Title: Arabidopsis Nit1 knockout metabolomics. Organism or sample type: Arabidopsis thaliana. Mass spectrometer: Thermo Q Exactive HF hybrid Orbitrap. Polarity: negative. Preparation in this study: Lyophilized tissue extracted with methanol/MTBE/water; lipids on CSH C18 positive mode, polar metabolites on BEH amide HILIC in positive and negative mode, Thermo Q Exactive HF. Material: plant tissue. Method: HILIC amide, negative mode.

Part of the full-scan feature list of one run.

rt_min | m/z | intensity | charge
6.61 | 139.998 | 3.1e5 | -
6.61 | 385.114 | 3.1e5 | -
6.61 | 172.957 | 2.9e5 | -
6.61 | 103.002 | 2.6e5 | -
6.61 | 419.075 | 2.5e5 | -
6.62 | 337.104 | 3.2e6 | 1
6.62 | 373.081 | 3.5e5 | -
6.63 | 80.974 | 7.4e5 | -
6.63 | 70.945 | 7.3e5 | -
6.63 | 82.971 | 3.3e5 | -
6.63 | 72.942 | 5.9e5 | -
6.64 | 94.924 | 2.4e6 | -
6.64 | 85.028 | 1.5e6 | 1
6.64 | 191.034 | 1.3e6 | 1
6.64 | 731.197 | 5.2e5 | -
6.65 | 208.934 | 2.0e6 | -
6.65 | 427.161 | 1.2e6 | 1
6.65 | 210.931 | 1.1e6 | -
6.65 | 385.041 | 7.5e5 | -
6.65 | 179.107 | 5.4e5 | -
6.65 | 551.178 | 5.0e5 | -
6.65 | 645.124 | 3.6e5 | 1
6.65 | 194.905 | 3.3e5 | -
6.65 | 329.015 | 3.1e5 | -
6.65 | 350.190 | 2.9e5 | -
6.65 | 132.945 | 2.7e5 | -
6.65 | 146.866 | 2.6e5 | -
6.65 | 132.044 | 2.5e5 | -
6.66 | 71.012 | 4.0e6 | -
6.66 | 92.927 | 3.9e6 | -
6.66 | 164.835 | 3.8e6 | -
6.66 | 254.015 | 3.7e6 | -
6.66 | 149.045 | 2.9e6 | -
6.66 | 72.992 | 2.9e6 | -
6.66 | 112.987 | 2.9e6 | -
6.66 | 145.013 | 2.3e6 | 1
6.66 | 214.996 | 2.1e6 | -
6.66 | 175.024 | 1.3e6 | -
6.66 | 182.031 | 1.3e6 | -
6.66 | 110.898 | 1.2e6 | -
